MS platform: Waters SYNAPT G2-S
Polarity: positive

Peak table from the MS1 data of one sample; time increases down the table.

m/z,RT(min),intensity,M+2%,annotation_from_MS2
721.505,1.20,6.7e5,10,
663.452,1.20,6.5e5,-,Tris(2;4-di-tert-butylphenyl)phosphate; C42H63O4P [M+H]+
608.392,1.20,2.7e4,-,
285.221,1.26,3.1e4,-,
267.210,1.26,1.3e4,-,
385.273,1.35,1.2e5,-,
239.149,1.35,6.3e4,-,
133.086,1.35,6.0e4,-,
119.086,1.35,4.5e4,-,
195.123,1.35,4.4e4,-,
283.175,1.35,3.3e4,-,
177.112,1.35,3.1e4,-,
442.364,1.35,1.7e4,-,
520.331,1.35,1.4e4,-,
739.458,1.41,1.8e4,-,
441.130,1.41,9.9e3,-,
309.221,1.49,3.7e4,-,
282.279,1.49,2.2e4,-,
753.490,1.49,1.0e4,-,
360.362,1.55,2.4e4,-,
304.300,1.61,1.2e5,-,
332.331,1.61,9.9e4,-,
284.331,1.61,8.6e4,-,
347.221,1.61,8.4e4,-,C21H31O4+
240.232,1.61,9.0e3,-,
844.524,1.70,9.6e5,-,
842.507,1.70,5.1e4,-,
797.526,1.76,6.5e4,-,
768.551,1.76,4.6e4,-,
790.536,1.76,4.0e4,-,
824.551,1.76,3.8e4,-,
125.000,1.76,2.2e4,-,
766.533,1.76,1.8e4,-,
795.511,1.76,1.3e4,-,
496.339,1.85,6.5e6,-,LPC 16:0; C24H50NO7P [M+H]+
184.074,1.85,5.4e5,-,
478.328,1.85,3.5e5,-,
541.260,1.85,9.4e4,-,
599.501,1.85,3.8e4,-,
385.273,1.85,3.6e4,-,
526.327,1.85,3.4e4,-,
623.501,1.85,3.0e4,-,
764.521,1.85,2.8e4,-,
519.325,1.85,2.6e4,-,
551.332,1.85,1.1e4,-,
525.283,1.85,8.9e3,-,
480.276,1.91,7.2e5,-,
462.266,1.91,4.1e5,-,
123.055,1.91,3.3e5,-,
498.287,1.91,1.2e5,-,
409.182,1.91,7.4e4,-,
337.252,1.91,5.9e4,-,
365.156,1.91,4.7e4,-,
478.261,1.91,4.2e4,-,
355.262,1.91,2.8e4,-,
321.131,1.91,2.2e4,-,
450.266,1.91,1.7e4,-,
515.312,1.91,1.6e4,-,
371.227,1.91,1.4e4,-,
126.022,1.91,1.2e4,-,
327.201,1.91,1.1e4,-,
496.271,1.99,1.1e5,-,
552.237,1.99,2.7e4,-,
460.250,1.99,2.7e4,-,
664.343,1.99,2.5e4,-,
644.374,1.99,2.1e4,-,
335.236,1.99,1.4e4,-,
590.193,1.99,1.2e4,-,
574.219,1.99,9.3e3,-,
642.358,2.05,9.6e3,-,
432.279,2.20,1.1e4,-,
153.066,2.26,1.6e4,-,
136.040,2.26,1.4e4,-,
250.093,2.34,1.0e5,-,
136.062,2.34,6.2e4,-,C5H6N5+
844.523,2.34,3.3e4,-,
267.145,2.34,1.3e4,-,
285.098,2.55,1.8e4,-,
167.093,2.55,1.7e4,22,
616.343,2.55,1.5e4,-,
462.266,2.61,1.9e6,7,
554.253,2.61,5.3e5,13,
480.276,2.61,3.2e5,7,
337.252,2.61,1.9e5,3,
538.279,2.61,9.0e4,10,
319.242,2.61,5.6e4,-,
536.242,2.61,3.4e4,-,
209.132,2.61,2.7e4,-,
574.350,2.61,2.5e4,-,
520.269,2.61,1.9e4,-,
429.239,2.61,1.5e4,-,
448.341,2.61,1.5e4,-,
227.143,2.61,1.5e4,-,
518.232,2.61,1.1e4,-,
632.402,2.61,1.0e4,-,
413.265,2.61,9.9e3,-,
426.356,2.69,9.1e3,-,
424.341,2.75,1.0e4,-,
821.526,2.83,1.3e4,-,
822.533,2.83,1.1e4,-,
796.522,2.89,4.5e4,-,
794.508,2.89,8.6e3,-,
137.046,3.04,1.2e4,-,
498.287,3.10,4.0e4,8,
568.338,3.24,1.6e5,9,LPC 22:6; C30H50NO7P [M+H]+
590.320,3.24,1.0e4,-,
524.369,3.33,2.3e5,4,LPC 18:0; C26H54NO7P [M+H]+
544.338,3.33,1.6e5,-,LPC 20:4; C28H50NO7P [M+H]+
584.303,3.33,1.1e4,-,
522.353,3.39,2.0e5,-,
502.327,3.39,1.2e4,-,
442.351,3.39,9.1e3,-,
510.353,3.39,8.6e3,-,
496.338,3.47,1.4e6,3,LPC 16:0; C24H50NO7P [M+H]+
520.338,3.47,3.9e5,-,LPC 18:2; C26H50NO7P [M+H]+
184.073,3.47,5.7e4,-,
478.328,3.47,3.9e4,4,
552.237,3.47,1.2e4,-,
497.303,3.47,9.2e3,-,
460.250,3.47,9.0e3,-,
494.322,3.53,3.6e4,-,
496.271,3.53,2.5e4,-,
478.261,3.53,1.1e4,-,
526.291,3.67,2.0e4,12,
502.291,3.73,2.6e4,16,
482.322,3.73,1.6e4,-,
480.307,3.82,1.1e4,-,
136.062,3.96,9.9e4,-,C5H6N5+
268.104,3.96,8.5e4,1,
454.291,3.96,2.3e4,-,
492.247,3.96,1.7e4,13,
436.281,3.96,9.7e3,-,
530.203,3.96,9.5e3,-,
476.273,3.96,8.7e3,-,
534.294,4.02,6.8e5,9,
518.320,4.02,2.3e5,-,
558.293,4.02,2.2e5,-,
562.324,4.02,1.8e5,11,
560.308,4.02,1.4e5,-,
606.293,4.02,1.3e5,16,
582.293,4.02,1.1e5,24,
542.320,4.02,7.4e4,-,
546.351,4.02,7.0e4,6,C26H54NNaO7P+
590.319,4.02,3.8e4,15,
566.319,4.02,3.5e4,-,
104.107,4.02,3.1e4,-,
459.246,4.02,2.7e4,-,
475.220,4.02,1.9e4,13,
532.278,4.02,1.8e4,-,
483.246,4.02,1.2e4,-,
499.220,4.02,8.9e3,-,
796.523,4.02,8.7e3,40,
113.035,4.08,1.5e4,-,
592.208,4.17,1.8e5,19,
576.234,4.17,1.2e5,14,
560.261,4.17,2.0e4,10,
563.219,4.17,1.3e4,15,
302.195,4.17,1.1e4,-,
462.266,4.31,8.1e5,-,
209.132,4.31,1.0e4,-,
465.268,4.31,1.0e4,-,
137.046,4.45,2.6e6,-,
119.035,4.45,6.6e4,-,
110.035,4.45,5.6e4,-,
652.335,4.45,2.9e4,11,
159.028,4.52,9.0e3,-,
570.281,4.80,4.8e4,10,
608.236,4.80,1.1e4,12,
552.271,4.80,8.8e3,-,
526.311,4.86,2.5e4,-,
758.219,4.86,1.7e4,57,
508.301,4.86,1.1e4,-,
208.170,4.86,9.2e3,-,
240.102,4.94,4.7e5,1,C15H14NO2+
546.280,4.94,3.2e4,19,
136.062,4.94,1.2e4,-,
176.128,4.94,1.1e4,-,
268.104,4.94,1.1e4,-,
834.237,4.94,9.2e3,-,
160.076,5.00,6.6e4,-,
332.242,5.00,1.2e4,-,
173.071,5.00,1.1e4,-,
166.072,5.06,2.6e4,-,C6H8N5O+
373.273,5.06,2.3e4,-,
260.185,5.06,1.3e4,-,
431.275,5.06,1.1e4,-,
152.057,5.06,9.1e3,-,
377.145,5.15,1.4e5,3,C17H21N4O6+
126.066,5.15,4.0e4,-,
353.247,5.15,1.2e4,-,
226.180,5.15,9.2e3,-,
415.100,5.21,6.0e4,9,
240.232,5.21,1.4e4,-,
399.126,5.21,1.3e4,-,
832.238,5.21,1.2e4,-,
341.304,5.29,2.0e5,3,
603.291,5.29,1.8e5,10,
583.322,5.29,1.3e5,6,
565.312,5.29,9.8e4,6,
639.288,5.29,5.9e4,13,
361.273,5.29,5.2e4,-,C23H37O3+
623.314,5.29,3.3e4,-,
534.294,5.29,2.5e4,8,
246.181,5.29,1.8e4,-,
585.280,5.29,1.8e4,-,
269.226,5.29,1.7e4,-,
661.267,5.29,1.7e4,-,
447.249,5.29,1.6e4,9,
659.257,5.35,5.3e4,-,
654.131,5.35,4.5e4,37,
621.301,5.35,3.1e4,-,
643.283,5.35,2.4e4,22,
339.289,5.43,2.4e4,-,
581.307,5.43,1.7e4,-,
316.211,5.43,1.3e4,-,
563.296,5.43,1.3e4,-,
332.331,5.49,6.7e4,3,
360.362,5.49,1.0e4,-,
304.299,5.55,3.6e4,-,
616.343,5.55,8.7e3,-,
313.273,5.63,5.8e4,-,
537.280,5.63,2.9e4,-,
138.055,5.63,9.4e3,-,
555.291,5.69,3.2e4,-,
611.256,5.69,2.0e4,10,
595.283,5.69,1.2e4,-,
246.170,5.78,1.1e5,2,
207.113,5.78,2.8e4,-,
313.085,5.78,2.1e4,-,
208.043,5.78,2.1e4,-,
355.262,5.84,1.2e5,3,
160.133,5.84,6.2e4,-,
101.060,5.84,2.4e4,-,
351.040,5.84,1.6e4,13,
335.066,5.84,1.1e4,-,
187.097,5.84,9.7e3,-,
304.212,5.92,1.6e4,-,
290.159,6.12,2.9e5,2,
173.129,6.12,2.2e4,-,
570.280,6.18,5.1e4,11,
546.281,6.18,3.1e4,20,
526.312,6.18,1.9e4,-,
608.236,6.18,1.0e4,-,
152.057,6.18,9.7e3,-,
552.270,6.18,9.6e3,-,
603.291,6.26,7.0e4,11,
341.305,6.26,5.2e4,3,
583.322,6.26,4.0e4,-,
565.312,6.26,3.1e4,6,
361.273,6.26,1.8e4,-,
659.256,6.26,1.7e4,-,
643.283,6.26,1.3e4,-,
639.287,6.26,1.3e4,14,
621.301,6.26,1.3e4,-,
623.314,6.26,1.2e4,-,
137.046,6.32,2.8e6,-,
307.044,6.32,1.8e6,7,
291.070,6.32,4.0e5,1,C10H12N4O5 [M+Na]+
559.149,6.32,2.1e5,4,C20H24N8NaO10+
159.028,6.32,1.2e5,-,
175.002,6.32,8.4e4,6,
119.035,6.32,6.3e4,-,
110.035,6.32,5.5e4,-,
246.181,6.32,1.2e4,-,
339.289,6.32,9.7e3,-,
269.088,6.32,8.7e3,-,
313.273,6.40,2.1e4,-,
555.292,6.40,1.5e4,-,
537.280,6.40,1.3e4,-,
305.160,6.40,1.1e4,-,
329.025,6.46,1.2e4,-,
344.999,6.46,1.0e4,-,
232.154,6.52,9.0e4,-,
173.081,6.52,9.5e3,-,
120.081,6.60,4.5e5,-,
103.054,6.60,5.8e4,-,
150.078,6.60,3.6e4,-,
166.086,6.60,1.5e4,-,
241.998,6.60,9.0e3,-,
462.266,6.66,1.9e5,5,
382.178,6.66,3.6e4,-,
480.276,6.66,3.3e4,-,
338.189,6.66,2.0e4,-,
536.241,6.66,1.7e4,-,
337.252,6.66,1.7e4,-,
554.253,6.66,1.4e4,-,
558.224,6.66,1.2e4,-,
574.198,6.66,1.1e4,-,
520.268,6.66,9.3e3,-,
191.085,6.66,8.9e3,-,
188.071,6.74,2.8e5,-,
146.060,6.74,1.7e5,-,
118.065,6.74,5.5e4,-,
144.081,6.74,5.3e4,-,
170.060,6.74,2.3e4,-,
159.092,6.74,1.8e4,-,
132.081,6.74,9.2e3,-,
143.073,6.74,8.7e3,-,
158.118,6.80,1.7e6,-,
196.073,6.80,1.1e5,6,
337.209,6.80,6.1e4,-,
420.134,6.80,5.5e4,12,
180.100,6.80,4.0e4,-,
353.183,6.80,1.1e4,-,
301.143,6.95,3.3e4,-,
230.070,6.95,1.8e4,-,
166.072,6.95,1.1e4,-,
323.125,6.95,9.4e3,-,
260.053,7.01,2.4e4,-,
138.055,7.01,1.7e4,-,
162.113,7.01,1.3e4,-,
593.331,7.01,8.7e3,-,
244.079,7.09,1.9e5,-,
153.041,7.09,1.2e5,-,
276.180,7.09,6.1e4,-,
228.952,7.09,4.9e4,-,
136.015,7.09,3.5e4,-,
110.035,7.09,1.7e4,-,
246.181,7.09,1.6e4,-,
301.216,7.09,1.4e4,-,
357.249,7.09,1.3e4,-,
226.069,7.09,1.2e4,-,
514.333,7.09,1.1e4,-,
534.294,7.09,1.1e4,-,
496.339,7.09,9.1e3,-,
430.315,7.09,8.9e3,-,
144.102,7.15,1.3e6,-,
182.058,7.15,3.8e5,-,
166.084,7.15,2.0e5,-,
323.194,7.15,1.3e4,-,
355.263,7.15,9.3e3,-,
283.163,7.23,8.9e4,-,
299.137,7.23,9.6e3,-,
152.057,7.29,2.3e5,-,C5H6N5O+
322.054,7.29,3.7e4,7,
135.030,7.29,3.0e4,-,
218.139,7.29,2.6e4,-,
216.054,7.29,1.6e4,-,
306.080,7.29,1.5e4,-,
118.086,7.37,1.1e6,-,
156.042,7.37,3.6e5,6,
140.068,7.37,2.4e5,-,
257.147,7.37,1.9e5,1,C10H22N2NaO4+
112.053,7.37,2.9e4,9,
273.121,7.37,1.3e4,9,C10H22KN2O4+
132.102,7.37,9.7e3,-,
240.109,7.49,1.1e4,-,
357.249,7.49,9.5e3,-,
104.107,7.63,2.4e5,-,
141.048,7.76,2.0e4,-,
229.155,7.76,1.7e4,-,
126.022,7.84,1.9e5,4,
773.075,7.84,1.8e5,27,
200.122,7.84,3.0e4,-,
108.012,7.84,3.0e4,-,
251.036,7.84,2.6e4,-,
789.046,7.84,1.8e4,37,
751.092,7.84,1.8e4,-,
163.977,7.84,1.5e4,-,
501.064,7.84,1.5e4,-,
376.050,7.84,1.5e4,-,
539.019,7.84,1.5e4,28,
626.078,7.84,1.3e4,-,
137.071,7.90,1.0e5,-,
357.249,7.96,2.3e4,-,
120.102,8.04,1.6e5,-,
262.165,8.04,1.3e5,-,
138.055,8.04,8.4e4,-,
203.053,8.04,9.5e3,-,
102.092,8.10,6.7e4,-,
144.048,8.10,2.1e4,-,
122.071,8.10,1.9e4,-,
201.934,8.10,1.1e4,-,
204.123,8.18,2.1e5,-,
136.076,8.18,7.3e4,-,
119.049,8.18,5.7e4,-,
123.044,8.18,3.9e4,-,
147.044,8.18,3.5e4,-,C9H7O2+
366.058,8.18,3.3e4,-,
165.055,8.18,2.7e4,-,
145.050,8.18,2.1e4,-,
182.081,8.18,9.5e3,-,
118.065,8.18,8.5e3,-,
430.156,8.24,3.7e4,-,C16H24N5O9+
811.029,8.24,1.4e4,39,
288.987,8.33,2.4e4,-,
398.030,8.33,1.4e4,-,
773.074,8.39,2.0e5,28,
126.022,8.39,1.1e5,-,
171.149,8.39,1.0e5,-,
188.176,8.39,7.5e4,-,C9H22N3O+
100.076,8.39,5.0e4,-,
414.001,8.39,4.2e4,-,
789.046,8.39,2.3e4,35,
539.019,8.39,1.9e4,27,
251.036,8.39,1.8e4,-,
163.977,8.39,1.8e4,-,
751.091,8.39,1.1e4,-,
501.064,8.39,1.0e4,-,
376.050,8.39,1.0e4,-,
